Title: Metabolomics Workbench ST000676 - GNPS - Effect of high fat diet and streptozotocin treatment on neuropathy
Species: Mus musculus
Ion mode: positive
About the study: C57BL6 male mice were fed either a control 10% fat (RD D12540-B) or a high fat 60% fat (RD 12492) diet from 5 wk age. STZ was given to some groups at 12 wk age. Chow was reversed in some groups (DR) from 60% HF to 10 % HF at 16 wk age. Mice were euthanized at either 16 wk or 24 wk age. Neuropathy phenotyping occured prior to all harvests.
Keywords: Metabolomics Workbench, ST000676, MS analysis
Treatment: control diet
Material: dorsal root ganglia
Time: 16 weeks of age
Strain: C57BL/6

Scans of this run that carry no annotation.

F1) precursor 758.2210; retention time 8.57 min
147.065 (0.013)
184.073 (0.028)
207.034 (0.012)
221.085 (0.025)
266.998 (0.012)
281.051 (0.133)
295.107 (0.010)
326.963 (0.012)
339.292 (0.015)
341.020 (0.066)
355.070 (0.048)
367.323 (0.021)
392.292 (0.016)
415.040 (0.043)
429.092 (0.074)
503.110 (0.113)
617.572 (0.013)
758.222 (1.000)

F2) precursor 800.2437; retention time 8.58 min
184.077 (0.175)
264.266 (0.200)
391.287 (0.154)
392.293 (0.088)
522.581 (0.749)
522.617 (0.076)
601.606 (0.147)
602.626 (0.098)
620.597 (0.384)
620.633 (0.144)
638.643 (0.219)
659.601 (0.063)
659.626 (0.086)
685.600 (0.052)
780.141 (0.056)
781.687 (0.056)
782.649 (1.000)
782.682 (0.382)

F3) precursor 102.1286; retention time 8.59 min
58.069 (0.050)
60.048 (0.942)
60.084 (0.291)
102.128 (1.000)

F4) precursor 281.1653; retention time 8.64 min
121.029 (0.047)
122.031 (0.046)
123.033 (0.045)
149.023 (0.555)
150.026 (0.840)
151.028 (1.000)
205.087 (0.036)
206.093 (0.060)
207.092 (0.171)
281.168 (0.159)

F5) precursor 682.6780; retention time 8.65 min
496.259 (0.046)
497.271 (0.076)
552.333 (0.076)
553.333 (0.084)
608.389 (0.058)
609.393 (0.186)
619.618 (0.046)
637.648 (0.045)
664.650 (0.074)
665.453 (1.000)
682.677 (0.393)

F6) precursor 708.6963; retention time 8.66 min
59.063 (0.071)
407.321 (0.014)
408.310 (0.017)
410.332 (0.017)
411.333 (0.021)
439.200 (0.014)
495.278 (0.019)
551.323 (0.030)
575.506 (0.032)
603.529 (0.051)
607.359 (0.021)
631.530 (0.017)
650.662 (0.042)
650.686 (0.069)
663.462 (0.063)
690.672 (0.079)
691.470 (0.031)
708.693 (1.000)

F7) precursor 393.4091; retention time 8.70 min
57.073 (0.040)
71.090 (0.026)
95.089 (0.023)
125.140 (0.016)
149.023 (0.484)
150.027 (0.449)
151.028 (0.214)
167.033 (0.073)
168.037 (0.049)
169.043 (0.028)
262.155 (0.027)
263.152 (0.026)
280.171 (0.067)
281.166 (0.036)
375.405 (0.042)
376.261 (0.071)
393.409 (1.000)

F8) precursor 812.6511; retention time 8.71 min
264.267 (0.100)
282.280 (0.016)
390.277 (0.052)
392.290 (0.044)
395.352 (0.017)
421.365 (0.111)
423.381 (0.124)
614.624 (0.055)
627.529 (0.025)
632.627 (0.206)
650.645 (0.045)
671.632 (0.083)
794.684 (0.472)
812.658 (1.000)

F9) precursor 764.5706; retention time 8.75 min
102.129 (0.085)
184.071 (0.029)
185.076 (0.017)
579.532 (0.120)
579.567 (0.009)
607.381 (0.010)
607.406 (0.016)
623.503 (0.010)
623.622 (0.010)
663.433 (0.037)
747.571 (0.014)
764.578 (1.000)

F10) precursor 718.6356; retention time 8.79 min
121.100 (0.014)
184.073 (0.041)
185.072 (0.015)
282.279 (0.070)
339.284 (0.071)
341.301 (0.247)
343.299 (0.078)
399.338 (0.019)
417.338 (0.188)
577.490 (0.025)
577.520 (0.118)
603.535 (0.190)
683.591 (0.185)
683.634 (0.017)
700.733 (0.017)
701.511 (0.021)
701.601 (0.265)
718.627 (1.000)

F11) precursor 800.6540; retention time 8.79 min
184.073 (0.056)
264.269 (0.035)
367.319 (0.025)
392.294 (0.051)
395.357 (0.045)
406.314 (0.024)
409.368 (0.142)
423.379 (0.046)
522.568 (0.020)
602.577 (0.050)
602.598 (0.032)
620.596 (0.118)
638.602 (0.043)
659.584 (0.026)
659.622 (0.069)
782.656 (0.228)
782.693 (0.042)
800.651 (1.000)

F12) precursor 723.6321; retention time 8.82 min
59.063 (0.121)
495.253 (0.025)
551.319 (0.033)
551.344 (0.024)
580.347 (0.024)
580.376 (0.049)
603.551 (0.019)
607.385 (0.110)
608.555 (0.019)
663.457 (0.430)
706.503 (0.312)
706.540 (0.040)
723.630 (1.000)

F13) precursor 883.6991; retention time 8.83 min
184.071 (0.095)
711.625 (0.059)
835.619 (0.115)
872.709 (1.000)
873.705 (0.043)
883.691 (0.399)

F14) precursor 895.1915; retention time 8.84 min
146.982 (0.103)
689.635 (0.291)
690.629 (0.034)
711.621 (0.843)
712.625 (0.241)
835.616 (1.000)
836.611 (0.477)
895.189 (0.374)

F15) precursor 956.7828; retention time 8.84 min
184.072 (0.070)
873.712 (0.248)
898.723 (1.000)
956.771 (0.447)

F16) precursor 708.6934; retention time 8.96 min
59.063 (0.072)
263.237 (0.020)
264.270 (0.013)
407.315 (0.221)
409.330 (0.285)
411.346 (0.252)
435.347 (0.107)
437.364 (0.050)
521.462 (0.017)
575.502 (0.181)
603.532 (0.406)
621.621 (0.015)
632.619 (0.027)
632.660 (0.017)
650.670 (0.015)
691.597 (0.013)
706.357 (0.014)
708.692 (1.000)

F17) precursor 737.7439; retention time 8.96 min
59.062 (0.026)
88.112 (0.208)
102.130 (0.033)
180.000 (0.032)
264.274 (0.029)
437.374 (0.026)
438.361 (0.058)
453.523 (0.026)
579.526 (0.144)
579.547 (0.044)
632.626 (0.082)
650.655 (0.047)
684.584 (0.076)
702.570 (0.077)
702.598 (0.041)
720.519 (0.157)
720.570 (0.094)
737.750 (1.000)

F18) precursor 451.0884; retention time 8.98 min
59.063 (1.000)
60.083 (0.106)
301.143 (0.236)
434.332 (0.189)

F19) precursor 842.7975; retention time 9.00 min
184.073 (0.088)
452.518 (1.000)
662.677 (0.092)
680.689 (0.149)
824.704 (0.031)

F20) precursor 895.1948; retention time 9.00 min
146.982 (0.092)
689.641 (0.250)
690.644 (0.086)
711.621 (0.841)
712.626 (0.220)
835.613 (1.000)
836.617 (0.410)
895.189 (0.318)

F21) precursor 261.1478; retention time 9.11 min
98.975 (1.000)
99.981 (0.318)
139.998 (0.377)
141.006 (0.393)
141.040 (0.136)
159.004 (0.385)
159.031 (0.193)
160.041 (0.419)
201.025 (0.180)
201.070 (0.487)
226.190 (0.057)
244.140 (0.239)

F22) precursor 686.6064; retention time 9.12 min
149.024 (0.265)
167.035 (0.065)
205.084 (0.104)
261.150 (0.045)
279.159 (0.396)
391.285 (1.000)
408.308 (0.044)
411.345 (0.261)
412.349 (0.716)
413.355 (0.687)
440.383 (0.112)
441.320 (0.052)
468.414 (0.042)
469.410 (0.088)
525.508 (0.040)
552.507 (0.286)
553.509 (0.884)

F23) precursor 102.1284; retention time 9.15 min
58.068 (0.064)
60.048 (0.849)
60.084 (0.263)
74.097 (0.034)
102.128 (1.000)

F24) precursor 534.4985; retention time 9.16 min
88.111 (0.015)
97.102 (0.006)
183.128 (0.008)
264.257 (0.009)
264.276 (0.021)
268.294 (0.005)
268.310 (0.005)
282.316 (0.005)
397.046 (0.031)
439.118 (0.032)
457.281 (0.010)
457.312 (0.026)
492.496 (0.007)
516.513 (0.007)
517.296 (0.014)
517.511 (0.018)
534.501 (1.000)

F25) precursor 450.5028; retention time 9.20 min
55.062 (0.007)
59.063 (0.129)
60.065 (0.022)
110.105 (0.006)
142.158 (0.011)
254.278 (0.007)
282.311 (0.028)
283.253 (0.005)
284.335 (0.016)
338.383 (0.011)
340.389 (0.043)
391.298 (0.009)
450.502 (1.000)

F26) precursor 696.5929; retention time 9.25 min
339.289 (0.237)
341.302 (0.027)
395.352 (0.028)
397.368 (0.285)
581.540 (0.020)
661.611 (0.534)
679.623 (0.049)
696.599 (1.000)

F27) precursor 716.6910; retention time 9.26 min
59.063 (0.137)
438.483 (0.010)
601.527 (0.015)
606.558 (0.009)
681.624 (0.007)
699.591 (0.066)
716.692 (1.000)

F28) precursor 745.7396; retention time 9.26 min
88.113 (0.063)
354.415 (0.035)
355.414 (0.058)
466.536 (0.436)
467.533 (1.000)
604.540 (0.100)
728.533 (0.032)
745.742 (0.204)

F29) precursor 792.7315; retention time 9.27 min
184.072 (0.023)
264.265 (0.013)
466.534 (0.049)
605.549 (0.030)
606.551 (0.046)
607.551 (0.212)
651.529 (0.062)
651.552 (0.038)
691.640 (0.029)
696.572 (0.022)
732.550 (0.024)
732.592 (0.011)
734.557 (0.057)
734.586 (0.045)
756.606 (0.029)
757.666 (0.011)
775.584 (0.021)
792.729 (1.000)

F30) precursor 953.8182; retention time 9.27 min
149.023 (0.052)
184.072 (0.033)
205.084 (0.059)
279.160 (0.365)
360.353 (0.066)
640.627 (1.000)
658.633 (0.063)
675.664 (0.500)
895.671 (0.033)
895.725 (0.031)

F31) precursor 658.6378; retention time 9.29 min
360.352 (0.144)
640.628 (1.000)
658.646 (0.713)

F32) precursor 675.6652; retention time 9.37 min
360.351 (0.150)
640.628 (1.000)
675.664 (0.130)

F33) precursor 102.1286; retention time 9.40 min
58.068 (0.063)
60.047 (0.708)
60.084 (0.282)
74.097 (0.041)
102.128 (1.000)

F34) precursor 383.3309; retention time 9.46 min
157.102 (0.024)
301.139 (0.407)
383.331 (1.000)

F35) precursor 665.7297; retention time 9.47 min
88.113 (0.051)
284.295 (0.057)
480.556 (0.063)
481.549 (0.033)
496.267 (0.065)
497.285 (0.069)
550.494 (0.073)
553.331 (0.081)
578.623 (1.000)
607.649 (0.035)
607.681 (0.046)
609.373 (0.030)
609.401 (0.121)
648.672 (0.062)

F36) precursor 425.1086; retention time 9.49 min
143.156 (0.125)
300.315 (0.272)
300.330 (0.817)
301.329 (1.000)
338.374 (0.867)

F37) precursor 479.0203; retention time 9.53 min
88.113 (1.000)
89.118 (0.160)

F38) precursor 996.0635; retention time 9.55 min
264.267 (0.053)
480.547 (0.449)
549.546 (0.038)
577.570 (0.044)
977.855 (1.000)
996.066 (0.445)

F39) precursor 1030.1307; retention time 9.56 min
480.549 (1.000)
612.592 (0.038)
1012.870 (0.063)
1030.135 (0.190)

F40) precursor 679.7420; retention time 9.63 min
88.114 (0.100)
592.638 (1.000)
679.744 (0.442)

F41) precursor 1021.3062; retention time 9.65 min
239.234 (0.184)
264.268 (0.542)
265.272 (0.097)
401.289 (0.259)
401.311 (0.081)
558.570 (0.115)
576.584 (0.157)
577.582 (0.084)
602.587 (0.635)
603.578 (0.080)
604.606 (0.133)
604.626 (0.086)
605.610 (0.119)
1002.836 (0.106)
1002.875 (1.000)
1003.832 (0.265)
1003.887 (0.652)
1021.296 (0.765)

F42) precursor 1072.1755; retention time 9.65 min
480.549 (1.000)
1053.885 (0.124)
1054.860 (0.049)
1054.903 (0.074)
1072.180 (0.314)

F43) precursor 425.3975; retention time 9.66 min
123.118 (0.023)
285.334 (0.023)
300.327 (0.268)
301.331 (0.430)
425.397 (1.000)

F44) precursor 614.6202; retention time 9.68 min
252.978 (0.009)
281.011 (0.012)
295.031 (0.013)
335.139 (0.013)
336.131 (0.010)
341.305 (0.015)
415.265 (0.007)
549.331 (0.009)
551.299 (0.013)
563.336 (0.017)
579.364 (0.048)
579.390 (0.007)
579.523 (0.072)
579.545 (0.022)
579.572 (0.013)
597.383 (0.018)
597.463 (0.013)
614.618 (1.000)

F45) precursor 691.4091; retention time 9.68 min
301.142 (0.308)
413.267 (1.000)
691.418 (0.332)

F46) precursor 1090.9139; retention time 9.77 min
628.595 (0.120)
646.608 (0.093)
1072.910 (0.750)
1090.910 (1.000)

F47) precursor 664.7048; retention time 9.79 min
59.062 (0.029)
284.291 (0.075)
340.360 (0.025)
440.211 (0.057)
495.260 (0.063)
496.267 (0.173)
549.485 (0.045)
551.325 (0.044)
552.326 (0.164)
606.654 (0.554)
608.394 (0.262)
628.619 (0.021)
629.658 (0.064)
646.617 (0.074)
646.643 (0.026)
647.540 (0.026)
647.666 (0.084)
664.707 (1.000)

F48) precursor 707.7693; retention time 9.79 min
102.127 (0.129)
184.074 (0.066)
284.295 (0.120)
340.368 (0.052)
494.551 (0.038)
592.539 (0.037)
606.650 (1.000)
619.665 (0.065)
620.668 (0.434)
649.730 (0.048)
672.699 (0.039)
689.751 (0.049)
690.658 (0.049)
690.696 (0.089)

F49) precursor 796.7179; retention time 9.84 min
496.444 (0.021)
497.441 (0.029)
521.454 (0.041)
522.456 (0.097)
523.458 (0.153)
524.464 (0.107)
525.464 (0.049)
548.468 (0.017)
549.479 (0.050)
550.483 (0.058)
551.481 (0.025)
551.504 (0.043)
552.498 (0.045)
553.491 (0.026)
577.501 (0.016)
578.496 (0.018)
616.602 (0.019)
796.713 (1.000)

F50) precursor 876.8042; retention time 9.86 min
102.129 (0.072)
577.517 (0.042)
689.646 (0.084)
690.629 (0.060)
690.655 (0.138)
691.647 (1.000)
789.611 (0.036)
858.822 (0.047)

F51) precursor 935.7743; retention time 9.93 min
59.063 (0.038)
508.579 (0.026)
828.673 (0.021)
850.694 (0.485)
853.697 (0.015)
875.718 (0.049)
877.736 (0.018)
891.701 (0.025)
935.779 (1.000)

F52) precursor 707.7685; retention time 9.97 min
88.112 (0.038)
184.072 (0.034)
508.578 (0.163)
509.582 (0.185)
606.654 (0.045)
620.668 (1.000)
707.769 (0.269)

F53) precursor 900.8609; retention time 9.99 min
184.073 (0.071)
508.580 (0.456)
509.584 (1.000)
510.587 (0.708)
900.863 (0.093)

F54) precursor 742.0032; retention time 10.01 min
509.582 (0.061)
576.845 (0.020)
577.852 (0.264)
659.924 (0.101)
706.690 (0.010)
742.007 (1.000)

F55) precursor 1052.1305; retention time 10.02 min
264.269 (0.041)
508.581 (1.000)
624.628 (0.046)
625.636 (0.038)
632.634 (0.038)
633.628 (0.047)
1033.922 (0.599)
1052.131 (0.992)

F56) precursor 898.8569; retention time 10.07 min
508.581 (1.000)
549.470 (0.033)
551.491 (0.032)
574.485 (0.032)
575.495 (0.043)
597.486 (0.061)
598.487 (0.266)
599.495 (0.464)
600.502 (0.423)
601.509 (0.609)
602.514 (0.255)
603.520 (0.270)
626.519 (0.057)
627.523 (0.081)
863.741 (0.069)
881.747 (0.638)

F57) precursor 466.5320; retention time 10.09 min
284.329 (0.015)
300.326 (0.120)
338.383 (0.014)
340.396 (0.018)
342.375 (0.009)
356.389 (0.261)
466.530 (1.000)

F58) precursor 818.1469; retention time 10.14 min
184.078 (1.000)
185.079 (0.115)
522.593 (0.129)
547.453 (0.264)
547.479 (0.528)
633.573 (0.958)
799.760 (0.080)

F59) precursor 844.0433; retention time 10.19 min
184.075 (1.000)
185.084 (0.140)
522.600 (0.442)
523.606 (0.059)
534.589 (0.060)
547.456 (0.241)
547.486 (0.121)
573.487 (0.433)
658.598 (0.132)
659.586 (0.099)
659.615 (0.199)
825.860 (0.074)
826.653 (0.148)
827.716 (0.297)

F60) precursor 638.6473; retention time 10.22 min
111.116 (0.014)
137.136 (0.022)
263.272 (0.057)
281.284 (0.111)
282.316 (0.064)
323.331 (0.249)
338.384 (0.012)
339.286 (0.024)
340.364 (0.021)
406.444 (0.011)
442.460 (0.024)
534.585 (0.016)
550.593 (0.036)
578.579 (0.053)
592.657 (0.022)
603.549 (0.014)
620.632 (0.363)
638.649 (1.000)

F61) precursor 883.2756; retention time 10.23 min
525.480 (0.032)
573.487 (0.155)
575.498 (0.232)
577.514 (0.174)
578.807 (0.130)
578.833 (0.052)
579.819 (0.177)
580.821 (0.079)
581.823 (0.078)
599.501 (0.210)
600.512 (0.093)
601.520 (0.184)
610.869 (0.092)
611.878 (0.077)
611.906 (0.052)
612.883 (0.081)
855.739 (0.061)
883.275 (1.000)

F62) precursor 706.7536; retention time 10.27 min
59.064 (0.022)
184.071 (0.058)
284.293 (0.013)
340.357 (0.019)
591.510 (0.019)
648.699 (0.390)
671.692 (0.030)
688.733 (0.024)
688.767 (0.015)
689.638 (0.017)
689.651 (0.015)
689.698 (0.082)
689.727 (0.023)
706.753 (1.000)

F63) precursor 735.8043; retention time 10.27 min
88.114 (0.046)
184.073 (0.056)
648.697 (1.000)
735.804 (0.454)

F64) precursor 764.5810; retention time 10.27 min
102.128 (0.058)
184.075 (0.017)
185.076 (0.008)
368.391 (0.021)
535.478 (0.006)
536.614 (0.013)
579.532 (0.099)
579.559 (0.022)
623.497 (0.059)
648.699 (0.007)
663.452 (0.023)
663.715 (0.021)
677.714 (0.044)
746.766 (0.034)
746.811 (0.009)
747.760 (0.053)
764.574 (1.000)

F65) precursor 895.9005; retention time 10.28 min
88.113 (0.319)
551.495 (0.366)
593.817 (0.176)
607.854 (0.187)
608.853 (0.206)
609.860 (0.215)
623.489 (0.247)
623.515 (0.151)
710.605 (0.293)
712.638 (0.202)
801.679 (0.258)
827.702 (1.000)
836.597 (0.258)
836.645 (0.171)
860.699 (0.167)
860.720 (0.156)
879.754 (0.180)
892.853 (0.272)

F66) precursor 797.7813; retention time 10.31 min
523.472 (0.562)
524.475 (1.000)
551.503 (0.265)
552.506 (0.588)

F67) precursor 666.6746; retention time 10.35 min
281.281 (0.030)
282.272 (0.054)
282.332 (0.020)
309.311 (0.049)
351.359 (0.037)
351.369 (0.030)
356.399 (0.034)
466.478 (0.034)
537.623 (0.037)
551.489 (0.037)
551.517 (0.094)
630.632 (0.068)
631.562 (0.020)
648.602 (0.081)
648.642 (0.180)
648.669 (0.056)
648.693 (0.020)
666.681 (1.000)

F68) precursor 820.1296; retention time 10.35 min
536.615 (1.000)
537.619 (0.247)
539.609 (0.050)
539.642 (0.050)
547.492 (0.075)
549.486 (0.260)
549.511 (0.063)
575.508 (0.090)
801.828 (0.030)

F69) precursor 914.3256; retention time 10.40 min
608.857 (0.082)
609.864 (0.609)
610.871 (0.658)
611.877 (0.544)
612.884 (0.361)
613.890 (0.161)
614.894 (0.025)
911.403 (0.020)
914.322 (1.000)

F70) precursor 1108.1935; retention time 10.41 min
536.611 (0.847)
1108.188 (1.000)

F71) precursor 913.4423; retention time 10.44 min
607.853 (0.091)
608.859 (0.856)
609.866 (1.000)
610.872 (0.867)
611.878 (0.612)
612.884 (0.376)
613.888 (0.165)

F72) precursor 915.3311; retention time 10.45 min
609.866 (0.097)
610.871 (0.623)
611.878 (0.643)
612.883 (0.481)
613.890 (0.216)
614.892 (0.032)
915.330 (1.000)

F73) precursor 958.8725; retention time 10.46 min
59.064 (0.530)
88.113 (0.563)
102.128 (1.000)
184.073 (0.721)
612.883 (0.224)
900.739 (0.252)
941.795 (0.231)

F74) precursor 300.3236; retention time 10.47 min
69.075 (0.015)
73.010 (0.018)
88.117 (0.022)
89.059 (0.012)
102.123 (0.012)
130.935 (0.028)
130.940 (0.019)
177.171 (0.014)
197.956 (0.025)
239.997 (0.056)
247.165 (0.018)
265.135 (0.013)
265.175 (0.063)
265.218 (0.045)
282.315 (0.013)
283.174 (0.127)
283.266 (0.041)
300.326 (1.000)
